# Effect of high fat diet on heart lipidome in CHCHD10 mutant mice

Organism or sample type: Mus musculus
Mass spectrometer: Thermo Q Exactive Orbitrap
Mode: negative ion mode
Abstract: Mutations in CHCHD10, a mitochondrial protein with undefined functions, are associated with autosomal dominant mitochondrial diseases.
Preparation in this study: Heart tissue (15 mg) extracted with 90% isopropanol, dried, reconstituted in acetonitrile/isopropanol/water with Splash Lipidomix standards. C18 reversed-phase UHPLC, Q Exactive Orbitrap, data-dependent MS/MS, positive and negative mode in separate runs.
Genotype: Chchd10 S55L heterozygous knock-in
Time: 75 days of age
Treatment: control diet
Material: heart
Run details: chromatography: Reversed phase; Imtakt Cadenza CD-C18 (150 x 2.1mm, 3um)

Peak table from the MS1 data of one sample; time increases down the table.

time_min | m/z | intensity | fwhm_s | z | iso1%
20.41 | 895.6285 | 5.0e4 | 25 | - | -
20.41 | 965.5101 | 4.4e4 | 25 | 1 | 65
20.43 | 982.5399 | 7.1e4 | 12 | 1 | 54
20.43 | 904.5223 | 4.7e4 | 15 | - | -
20.43 | 999.5285 | 4.4e4 | 6 | 1 | 77
20.47 | 818.6294 | 3.6e5 | 7 | - | -
20.47 | 868.6454 | 1.8e5 | 9 | - | -
20.47 | 934.6560 | 8.1e4 | 9 | 1 | 43
20.47 | 1344.1211 | 4.7e4 | 7 | 1 | 125
20.49 | 564.5355 | 3.4e5 | 8 | 1 | 45
20.49 | 689.4019 | 1.1e5 | 7 | 1 | 39
20.49 | 774.5829 | 8.2e4 | 13 | 1 | 42
20.49 | 751.6216 | 7.9e4 | 11 | 1 | 53
20.49 | 876.7156 | 4.6e4 | 5 | 1 | 63
20.51 | 724.5201 | 1.8e5 | 9 | 1 | 61
20.51 | 709.4591 | 9.9e4 | 8 | 1 | 39
20.51 | 725.3797 | 5.6e4 | 7 | - | -
20.51 | 890.7285 | 5.1e4 | 6 | - | -
20.51 | 727.3761 | 4.6e4 | 6 | - | -
20.51 | 699.4306 | 4.6e4 | 6 | - | -
20.51 | 379.1564 | 4.5e4 | 26 | - | -
20.53 | 905.5661 | 1.0e5 | 8 | - | -
20.53 | 1239.7800 | 6.8e4 | 22 | - | -
20.55 | 888.5758 | 2.0e5 | 9 | 1 | 73
20.55 | 595.5430 | 1.7e5 | 9 | 1 | 35
20.55 | 1033.7170 | 9.3e4 | 11 | 1 | 80
20.55 | 843.5909 | 8.9e4 | 9 | - | -
20.55 | 1006.6984 | 6.5e4 | 8 | - | -
20.55 | 956.5606 | 5.5e4 | 8 | 1 | 64
20.55 | 1201.7672 | 4.8e4 | 12 | 1 | 77
20.55 | 594.5475 | 4.3e4 | 6 | - | -
20.57 | 679.5639 | 4.8e5 | 13 | 1 | 41
20.57 | 652.5450 | 1.4e5 | 11 | - | -
20.57 | 1084.7140 | 1.0e5 | 9 | 1 | 74
20.57 | 894.6234 | 6.6e4 | 9 | - | -
20.57 | 933.5604 | 6.1e4 | 7 | 1 | 73
20.57 | 984.5577 | 5.9e4 | 9 | 1 | 72
20.57 | 950.5471 | 5.1e4 | 7 | - | -
20.59 | 848.5802 | 3.9e5 | 9 | - | -
20.59 | 865.5734 | 2.5e5 | 8 | 1 | 47
20.59 | 762.6036 | 2.0e5 | 9 | 1 | 49
20.59 | 732.5551 | 1.6e5 | 9 | 1 | 49
20.59 | 864.5762 | 1.6e5 | 9 | - | -
20.59 | 916.5678 | 1.3e5 | 11 | - | -
20.59 | 790.5765 | 7.8e4 | 8 | 1 | 42
20.59 | 1137.7385 | 6.9e4 | 12 | 1 | 62
20.59 | 1240.7853 | 5.2e4 | 13 | - | -
20.61 | 843.5488 | 9.0e4 | 7 | - | -
20.61 | 712.5673 | 7.8e4 | 7 | - | -
20.61 | 715.4170 | 7.2e4 | 6 | 1 | 64
20.61 | 881.5651 | 5.9e4 | 8 | - | -
20.61 | 788.6184 | 5.7e4 | 14 | 1 | 52
20.61 | 632.9392 | 5.4e4 | 54 | - | -
20.61 | 918.5891 | 5.1e4 | 35 | - | -
20.63 | 822.6017 | 4.8e5 | 14 | 1 | 44
20.63 | 590.5505 | 3.8e5 | 11 | 1 | 41
20.63 | 826.5597 | 2.5e5 | 8 | 1 | 49
20.63 | 1007.7004 | 1.3e5 | 9 | 1 | 55
20.63 | 996.6171 | 1.3e5 | 14 | - | -
20.63 | 872.5809 | 1.1e5 | 13 | 1 | 59
20.63 | 945.6166 | 1.1e5 | 15 | 1 | 44
20.63 | 735.4748 | 8.9e4 | 11 | - | -
20.63 | 809.5896 | 6.6e4 | 8 | - | -
20.63 | 736.5526 | 4.5e4 | 8 | - | -
20.63 | 894.5467 | 4.3e4 | 5 | - | -
20.65 | 1058.6988 | 1.1e5 | 8 | 1 | 51
20.65 | 777.6375 | 1.1e5 | 12 | 1 | 60
20.65 | 695.5474 | 8.3e4 | 21 | - | -
20.65 | 864.5346 | 7.0e4 | 9 | - | -
20.65 | 980.6813 | 5.9e4 | 7 | - | -
20.67 | 1010.6416 | 1.4e5 | 13 | 1 | 68
20.67 | 936.6692 | 1.4e5 | 12 | 1 | 62
20.67 | 692.3413 | 1.3e5 | 8 | 1 | 27
20.67 | 787.5242 | 6.0e4 | 14 | - | -
20.67 | 818.6493 | 5.7e4 | 16 | - | -
20.67 | 1320.1173 | 5.6e4 | 8 | 1 | 87
20.67 | 1337.8640 | 5.5e4 | 9 | - | -
20.67 | 1400.8640 | 4.7e4 | 7 | - | -
20.68 | 796.5484 | 4.5e5 | 10 | 1 | 51
20.68 | 941.6360 | 2.3e5 | 10 | - | -
20.68 | 847.5687 | 2.0e5 | 9 | - | -
20.68 | 678.5610 | 1.9e5 | 12 | - | -
20.68 | 770.5327 | 1.5e5 | 10 | 1 | 47
20.68 | 1591.2542 | 1.4e5 | 7 | 1 | 101
20.68 | 1061.6406 | 1.1e5 | 10 | 1 | 67
20.68 | 959.6429 | 1.0e5 | 10 | 1 | 49
20.68 | 1003.6065 | 9.2e4 | 9 | - | -
20.68 | 944.6575 | 8.8e4 | 12 | - | -
20.68 | 944.7060 | 8.3e4 | 10 | - | -
20.68 | 932.6236 | 8.2e4 | 26 | - | -
20.68 | 1055.6241 | 7.8e4 | 7 | - | -
20.68 | 999.7612 | 7.4e4 | 10 | - | -
20.68 | 1557.2315 | 5.9e4 | 8 | 1 | 93
20.68 | 901.7015 | 5.6e4 | 7 | - | -
20.68 | 970.5969 | 5.5e4 | 13 | - | -
20.68 | 884.7371 | 4.6e4 | 9 | - | -
20.70 | 872.6843 | 2.3e5 | 9 | 1 | 69
20.70 | 1541.2389 | 2.2e5 | 8 | 1 | 102
20.70 | 987.6351 | 2.0e5 | 9 | 1 | 54
20.70 | 824.6024 | 8.9e4 | 13 | 1 | 66
20.70 | 1009.6242 | 8.1e4 | 13 | - | -
20.70 | 1044.6089 | 6.9e4 | 8 | 1 | 54
20.70 | 859.6167 | 6.6e4 | 10 | - | -
20.70 | 1005.6085 | 6.0e4 | 16 | 1 | 94
20.70 | 757.5835 | 5.5e4 | 6 | - | -
20.70 | 214.6725 | 5.4e4 | 9 | - | -
20.70 | 1451.8598 | 5.3e4 | 10 | 1 | 102
20.70 | 858.3378 | 5.3e4 | 8 | - | -
20.70 | 696.5509 | 5.2e4 | 19 | - | -
20.70 | 919.6004 | 4.6e4 | 8 | - | -
20.72 | 902.6102 | 2.6e5 | 12 | 1 | 57
20.72 | 214.4217 | 1.2e5 | 9 | - | -
20.72 | 971.6548 | 6.9e4 | 15 | 1 | 93
20.74 | 877.6294 | 4.1e5 | 15 | 1 | 59
20.74 | 943.6579 | 2.9e5 | 12 | - | -
20.74 | 851.6138 | 2.7e5 | 13 | 1 | 57
20.74 | 857.7628 | 2.4e5 | 10 | - | -
20.74 | 870.6223 | 1.9e5 | 14 | 1 | 54
20.74 | 998.7529 | 1.4e5 | 9 | - | -
20.74 | 909.6439 | 1.3e5 | 10 | - | -
20.74 | 800.6193 | 1.2e5 | 8 | - | -
20.74 | 819.6630 | 1.1e5 | 10 | 1 | 50
20.74 | 1002.6001 | 1.1e5 | 12 | - | -
20.74 | 712.5653 | 6.4e4 | 8 | 1 | 49
20.74 | 790.5971 | 5.5e4 | 7 | - | -
20.74 | 944.6011 | 5.4e4 | 19 | - | -
20.74 | 1545.2068 | 5.1e4 | 5 | - | -
20.74 | 1386.8817 | 5.1e4 | 12 | - | -
20.74 | 889.6690 | 5.0e4 | 22 | - | -
20.74 | 1056.6249 | 4.6e4 | 7 | - | -
20.74 | 331.1036 | 4.5e4 | 23 | - | -
20.76 | 1001.2202 | 9.2e4 | 12 | 2 | 95
20.76 | 863.6878 | 8.8e4 | 10 | 1 | 66
20.76 | 997.6202 | 5.6e4 | 27 | - | -
20.76 | 451.2917 | 4.9e4 | 9 | - | -
20.76 | 800.6616 | 4.6e4 | 8 | - | -
20.78 | 814.6426 | 3.4e5 | 9 | 1 | 48
20.78 | 846.6672 | 3.4e5 | 8 | - | -
20.78 | 1515.2232 | 1.1e5 | 12 | 1 | 122
20.78 | 1000.7193 | 4.5e4 | 14 | - | -
20.78 | 459.3270 | 4.2e4 | 13 | - | -
20.80 | 883.6930 | 1.1e5 | 11 | 1 | 70
20.80 | 750.5817 | 9.0e4 | 13 | 1 | 43
20.80 | 1565.2350 | 8.0e4 | 6 | 1 | 56
20.80 | 987.7091 | 7.1e4 | 9 | 2 | 193
20.80 | 1394.0475 | 5.8e4 | 12 | 2 | 135
20.80 | 832.2904 | 4.9e4 | 8 | - | -
20.82 | 961.6187 | 2.0e5 | 12 | 1 | 56
20.82 | 207.9178 | 1.3e5 | 9 | - | -
20.82 | 979.5920 | 6.9e4 | 11 | - | -
20.82 | 208.1686 | 5.6e4 | 9 | - | -
20.82 | 1381.0412 | 5.0e4 | 6 | 2 | 229
20.82 | 1532.2197 | 4.7e4 | 9 | - | -
20.82 | 946.6406 | 4.6e4 | 6 | - | -
20.82 | 271.0461 | 4.2e4 | 99 | - | -
20.84 | 912.6709 | 3.1e5 | 12 | - | -
20.84 | 704.5617 | 2.9e5 | 8 | - | -
20.84 | 915.6298 | 2.6e5 | 21 | - | -
20.84 | 784.5859 | 1.4e5 | 16 | 1 | 54
20.84 | 883.6290 | 1.4e5 | 13 | - | -
20.84 | 798.5631 | 1.2e5 | 14 | 1 | 61
20.84 | 894.6229 | 1.1e5 | 14 | 1 | 65
20.84 | 983.6129 | 1.0e5 | 12 | - | -
20.84 | 1029.6061 | 7.4e4 | 12 | 1 | 56
20.84 | 1018.5964 | 6.5e4 | 13 | 1 | 79
20.84 | 1111.8473 | 5.4e4 | 8 | - | -
20.84 | 958.6114 | 4.2e4 | 13 | - | -
20.86 | 967.6357 | 5.4e5 | 13 | 1 | 56
20.86 | 972.7408 | 1.2e5 | 12 | 1 | 63
20.86 | 976.5864 | 1.1e5 | 12 | 1 | 46
20.86 | 823.6030 | 1.0e5 | 9 | - | -
20.86 | 789.5472 | 4.5e4 | 18 | - | -
20.88 | 889.6193 | 2.6e5 | 13 | 1 | 52
20.88 | 840.6578 | 1.6e5 | 11 | 1 | 52
20.88 | 1035.6248 | 1.2e5 | 13 | 1 | 61
20.88 | 1051.5995 | 4.6e4 | 13 | - | -
20.90 | 984.6259 | 2.2e5 | 13 | 1 | 59
20.90 | 807.6108 | 1.1e5 | 12 | - | -
20.90 | 906.6099 | 1.0e5 | 14 | - | -
20.90 | 1052.6146 | 6.3e4 | 15 | 1 | 60
20.90 | 870.6656 | 5.3e4 | 9 | - | -
20.90 | 914.6784 | 5.3e4 | 8 | - | -
20.92 | 612.5582 | 4.5e5 | 9 | 1 | 39
20.92 | 933.6299 | 1.3e5 | 13 | 1 | 52
20.92 | 822.5668 | 1.0e5 | 11 | 1 | 45
20.92 | 792.5933 | 1.0e5 | 12 | 1 | 44
20.92 | 957.6067 | 8.1e4 | 13 | - | -
20.92 | 1001.6160 | 6.6e4 | 12 | - | -
20.92 | 802.5719 | 6.2e4 | 18 | - | -
20.92 | 974.5951 | 4.4e4 | 15 | - | -
20.94 | 1215.7835 | 3.9e5 | 22 | 1 | 71
20.94 | 629.5488 | 3.8e5 | 8 | 1 | 49
20.94 | 954.6438 | 7.1e4 | 12 | 1 | 66
20.94 | 839.5578 | 6.9e4 | 15 | - | -
20.94 | 1237.8246 | 5.8e4 | 10 | 1 | 87
20.94 | 1237.7597 | 5.8e4 | 22 | - | -
20.94 | 849.5918 | 5.4e4 | 12 | - | -
20.94 | 1000.6078 | 4.7e4 | 13 | - | -
20.98 | 1211.7492 | 3.4e5 | 26 | 1 | 70
20.98 | 673.5744 | 1.1e5 | 17 | 1 | 46
20.98 | 1279.7358 | 6.6e4 | 11 | 1 | 70
20.98 | 903.6472 | 6.0e4 | 13 | 1 | 67
20.98 | 1463.9593 | 4.7e4 | 20 | - | -
21.00 | 1031.7339 | 2.9e5 | 12 | 1 | 69
21.00 | 769.6244 | 2.4e5 | 10 | 1 | 49
21.00 | 959.6455 | 7.2e4 | 18 | 1 | 51
21.00 | 1296.7263 | 5.7e4 | 14 | 1 | 66
21.00 | 723.5796 | 5.1e4 | 11 | 1 | 39
21.00 | 657.5883 | 4.7e4 | 18 | - | -
21.00 | 829.5344 | 4.3e4 | 20 | - | -
21.04 | 798.6034 | 4.9e5 | 22 | 1 | 47
21.04 | 907.6949 | 1.7e5 | 12 | 1 | 60
21.04 | 848.6183 | 1.7e5 | 8 | - | -
21.06 | 804.5936 | 5.4e5 | 8 | 1 | 57
21.06 | 756.5909 | 4.2e5 | 24 | 1 | 46
21.06 | 693.5796 | 2.2e5 | 21 | 1 | 47
21.06 | 692.5453 | 1.1e5 | 8 | 1 | 41
21.06 | 666.5605 | 7.7e4 | 9 | - | -
21.06 | 726.5818 | 7.0e4 | 20 | 1 | 53
21.06 | 872.5797 | 6.9e4 | 9 | 1 | 41
21.06 | 578.5506 | 6.0e4 | 8 | 1 | 32
21.06 | 725.6063 | 5.1e4 | 8 | - | -
21.06 | 763.6106 | 4.9e4 | 13 | - | -
21.06 | 900.5388 | 4.5e4 | 6 | - | -
21.08 | 676.5894 | 3.2e5 | 17 | 1 | 48
21.08 | 814.5593 | 3.1e5 | 9 | 1 | 51
21.08 | 882.5469 | 1.1e5 | 8 | 1 | 39
21.08 | 866.5925 | 7.4e4 | 12 | 1 | 66
21.08 | 1072.7141 | 6.3e4 | 9 | 1 | 49
21.08 | 942.5428 | 5.1e4 | 11 | - | -
21.08 | 899.5369 | 4.9e4 | 9 | - | -
21.08 | 856.5498 | 4.7e4 | 9 | - | -
21.08 | 646.5558 | 4.4e4 | 13 | 1 | 59
21.08 | 1238.7646 | 4.4e4 | 22 | - | -
21.10 | 857.5662 | 3.2e5 | 12 | 1 | 46
21.10 | 831.5520 | 2.2e5 | 9 | 1 | 48
21.10 | 835.5839 | 1.4e5 | 9 | 1 | 73
21.10 | 656.5848 | 1.3e5 | 15 | - | -
21.10 | 830.5444 | 1.2e5 | 11 | - | -
21.10 | 743.6086 | 1.1e5 | 11 | 1 | 45
21.10 | 709.5521 | 8.8e4 | 11 | 1 | 44
21.10 | 737.5959 | 7.2e4 | 15 | 1 | 48
21.10 | 810.5690 | 6.1e4 | 9 | - | -
21.10 | 809.5689 | 5.6e4 | 11 | - | -
21.10 | 299.9194 | 5.0e4 | 14 | - | -
21.10 | 950.5341 | 4.5e4 | 7 | - | -
21.12 | 1004.7269 | 3.3e5 | 9 | 1 | 67
21.12 | 908.5621 | 1.6e5 | 13 | 1 | 57
21.12 | 563.5518 | 1.5e5 | 8 | 1 | 36
21.12 | 925.5538 | 1.1e5 | 9 | 1 | 43
21.12 | 750.6365 | 1.0e5 | 9 | 1 | 38
21.12 | 877.6854 | 8.7e4 | 6 | - | -
21.12 | 889.7449 | 7.0e4 | 8 | 1 | 45
21.12 | 944.6678 | 6.8e4 | 11 | 1 | 62
21.12 | 703.5684 | 6.2e4 | 11 | - | -
21.12 | 903.7611 | 5.6e4 | 8 | - | -
21.12 | 1021.7170 | 5.6e4 | 9 | 1 | 56
21.12 | 1241.7965 | 4.7e4 | 11 | - | -
21.12 | 622.5363 | 4.7e4 | 8 | - | -
21.14 | 822.6035 | 4.1e5 | 9 | 1 | 48
21.14 | 653.5843 | 1.5e5 | 9 | 1 | 34
21.14 | 875.7284 | 6.8e4 | 11 | 1 | 62
21.14 | 1203.7835 | 4.8e4 | 12 | 1 | 64
21.14 | 976.5499 | 4.7e4 | 11 | - | -
21.15 | 640.5448 | 4.0e5 | 11 | - | -
21.15 | 1180.7948 | 1.8e5 | 8 | 1 | 62
21.15 | 928.6821 | 1.0e5 | 13 | 1 | 33
21.15 | 609.4920 | 7.2e4 | 11 | - | -
21.15 | 1081.7490 | 6.6e4 | 14 | 1 | 71
21.15 | 716.5614 | 5.9e4 | 9 | - | -
21.15 | 865.5711 | 5.8e4 | 13 | - | -
21.15 | 890.5923 | 5.1e4 | 8 | 1 | 77
21.17 | 844.6463 | 3.9e5 | 9 | - | -
21.17 | 922.6616 | 2.2e5 | 9 | 1 | 86
21.17 | 742.5762 | 1.3e5 | 12 | 1 | 49
21.17 | 939.6852 | 6.8e4 | 20 | 1 | 54
21.17 | 604.5668 | 4.9e4 | 8 | - | -
21.19 | 871.6951 | 3.2e5 | 19 | 1 | 59
21.19 | 824.6177 | 1.6e5 | 13 | 1 | 44
21.19 | 718.5628 | 8.5e4 | 11 | 1 | 61
21.19 | 851.6686 | 7.7e4 | 11 | - | -
21.19 | 918.6545 | 4.7e4 | 11 | - | -
21.19 | 990.6503 | 4.6e4 | 7 | - | -
21.21 | 901.6646 | 1.6e5 | 12 | 1 | 43
21.21 | 823.6460 | 6.8e4 | 8 | - | -
21.21 | 969.6515 | 4.4e4 | 9 | - | -
21.23 | 877.7064 | 1.7e5 | 9 | 1 | 52
21.23 | 886.6167 | 5.1e4 | 9 | 1 | 61
21.25 | 896.6451 | 4.2e5 | 9 | 1 | 74
21.25 | 964.6348 | 6.8e4 | 9 | 1 | 77
21.25 | 1015.6311 | 6.3e4 | 11 | 1 | 51
21.25 | 675.6672 | 4.5e4 | 8 | 1 | 59
21.27 | 947.6450 | 1.6e5 | 11 | 1 | 58
21.27 | 920.6264 | 1.2e5 | 12 | 1 | 58
21.27 | 1066.6287 | 1.0e5 | 11 | 1 | 46
21.27 | 782.6519 | 7.0e4 | 9 | 1 | 60
21.27 | 1134.6157 | 4.9e4 | 9 | - | -
21.27 | 1117.6305 | 4.4e4 | 12 | - | -
21.27 | 969.7378 | 4.3e4 | 8 | - | -
21.29 | 930.6546 | 4.9e5 | 11 | 1 | 54
21.29 | 981.6528 | 4.6e5 | 12 | 1 | 54
21.29 | 903.6366 | 2.4e5 | 12 | 1 | 50
21.29 | 998.6423 | 2.2e5 | 11 | 1 | 52
21.29 | 929.6384 | 1.2e5 | 12 | - | -
21.29 | 975.6359 | 8.0e4 | 12 | 1 | 66
21.29 | 986.7565 | 7.5e4 | 11 | 1 | 65
21.29 | 988.6126 | 6.2e4 | 11 | 1 | 60
21.29 | 1032.6190 | 5.7e4 | 11 | 1 | 69
21.29 | 1043.6252 | 5.0e4 | 10 | 1 | 81
21.29 | 959.6584 | 4.9e4 | 11 | 1 | 71
21.29 | 211.4219 | 4.3e4 | 10 | - | -
21.31 | 785.6509 | 2.6e5 | 12 | 1 | 59
21.31 | 1049.6405 | 1.6e5 | 12 | 1 | 47
21.31 | 971.6234 | 9.6e4 | 11 | 1 | 59
21.31 | 997.6279 | 8.1e4 | 11 | - | -
21.31 | 726.6281 | 6.3e4 | 13 | 1 | 51
21.31 | 1039.6126 | 4.8e4 | 12 | - | -
21.31 | 850.5997 | 4.6e4 | 26 | - | -
21.33 | 1165.7685 | 5.0e5 | 14 | 1 | 73
21.33 | 782.6084 | 2.1e5 | 11 | 1 | 48
21.33 | 717.6013 | 8.4e4 | 10 | 1 | 44
21.35 | 632.8872 | 1.3e5 | 19 | - | -
21.35 | 874.5983 | 6.7e4 | 8 | 1 | 54
21.35 | 706.5290 | 4.8e4 | 5 | - | -
21.35 | 716.5976 | 4.7e4 | 11 | - | -
21.35 | 679.5093 | 4.7e4 | 6 | - | -
21.37 | 820.6461 | 3.2e5 | 10 | 1 | 50
21.37 | 893.6685 | 3.1e5 | 10 | 1 | 58
21.37 | 633.8864 | 1.6e5 | 20 | - | -
21.37 | 602.8924 | 1.6e5 | 21 | 1 | 44
21.37 | 265.1483 | 1.3e5 | 14 | - | -
21.37 | 769.3536 | 1.2e5 | 7 | 1 | 31
21.37 | 473.2832 | 8.7e4 | 29 | 1 | 31
21.37 | 600.8973 | 6.9e4 | 22 | - | -
21.37 | 313.1651 | 4.5e4 | 25 | - | -
21.37 | 327.1805 | 4.4e4 | 21 | - | -
21.37 | 631.8909 | 4.3e4 | 17 | - | -
21.37 | 1281.7525 | 4.2e4 | 19 | - | -
21.37 | 962.6913 | 4.2e4 | 10 | 1 | 96
21.39 | 754.3585 | 6.7e4 | 11 | 1 | 45
21.39 | 713.6069 | 4.7e4 | 10 | - | -
21.39 | 648.9331 | 4.2e4 | 12 | - | -
21.41 | 634.8824 | 3.0e5 | 18 | 1 | 45
21.41 | 900.6743 | 1.0e5 | 8 | - | -
21.41 | 601.8963 | 7.9e4 | 21 | - | -
21.41 | 756.3557 | 7.5e4 | 7 | 1 | 41
21.41 | 782.3713 | 6.9e4 | 7 | 1 | 47
21.41 | 780.3746 | 6.6e4 | 7 | - | -
21.41 | 1488.3590 | 6.1e4 | 7 | 1 | 68
21.41 | 643.5658 | 5.3e4 | 5 | - | -
21.41 | 1057.7506 | 4.8e4 | 17 | 1 | 64
21.41 | 298.1568 | 4.7e4 | 18 | - | -
21.43 | 831.6001 | 3.3e5 | 5 | - | -
21.43 | 767.5446 | 2.0e5 | 5 | - | -
21.43 | 743.5447 | 1.9e5 | 5 | - | -
21.43 | 856.6083 | 1.2e5 | 6 | 1 | 51
21.43 | 855.5950 | 7.3e4 | 9 | - | -
21.43 | 774.5457 | 7.0e4 | 5 | 1 | 60
21.43 | 410.1624 | 6.3e4 | 25 | - | -
21.43 | 847.5848 | 5.9e4 | 6 | - | -
21.43 | 716.5252 | 5.5e4 | 7 | - | -
21.43 | 748.5293 | 4.8e4 | 15 | - | -
21.43 | 570.9023 | 4.7e4 | 24 | - | -
21.43 | 898.5818 | 4.3e4 | 8 | - | -
21.45 | 1139.7531 | 7.6e4 | 11 | 1 | 84
21.47 | 1213.7658 | 1.9e5 | 21 | - | -
21.47 | 1217.7987 | 1.6e5 | 19 | 1 | 73
21.47 | 235.9262 | 6.7e4 | 78 | - | -
21.47 | 1298.7412 | 4.6e4 | 12 | 1 | 65
21.49 | 1086.7288 | 9.2e4 | 8 | 1 | 65
21.49 | 753.4095 | 8.6e4 | 9 | 1 | 54
21.49 | 760.5895 | 7.4e4 | 9 | - | -
21.49 | 828.5784 | 4.4e4 | 26 | - | -
21.51 | 808.6237 | 2.1e5 | 12 | 1 | 60
21.51 | 1036.7360 | 6.8e4 | 6 | - | -
21.51 | 918.7614 | 5.9e4 | 8 | 1 | 72
21.51 | 971.7952 | 4.5e4 | 6 | - | -
21.51 | 932.7744 | 4.3e4 | 8 | - | -
21.53 | 644.5956 | 3.8e5 | 12 | 1 | 43
21.53 | 752.5510 | 2.1e5 | 9 | 1 | 57
21.53 | 717.4322 | 1.6e5 | 8 | 1 | 35
21.53 | 737.4908 | 1.4e5 | 9 | 1 | 36
21.53 | 836.6183 | 1.1e5 | 8 | 1 | 71
21.53 | 789.5207 | 7.6e4 | 13 | - | -
21.53 | 805.4418 | 6.5e4 | 8 | - | -
21.53 | 956.7763 | 6.0e4 | 9 | - | -
21.53 | 972.7377 | 4.9e4 | 8 | - | -
21.53 | 424.1782 | 4.7e4 | 22 | - | -
21.53 | 1274.1519 | 4.3e4 | 7 | - | -
21.55 | 804.5822 | 2.4e5 | 13 | 1 | 77
21.55 | 1214.7691 | 1.7e5 | 19 | - | -
21.55 | 786.6030 | 1.3e5 | 11 | 1 | 54
21.55 | 769.4650 | 1.2e5 | 11 | 1 | 38
21.55 | 779.6523 | 1.2e5 | 12 | 1 | 48
21.55 | 904.7455 | 7.2e4 | 9 | 1 | 66
21.55 | 761.5899 | 6.9e4 | 7 | - | -
21.55 | 739.5737 | 6.4e4 | 5 | - | -
21.55 | 807.4395 | 5.6e4 | 11 | - | -
21.55 | 718.6002 | 5.1e4 | 7 | - | -
21.57 | 830.6750 | 1.1e5 | 12 | - | -
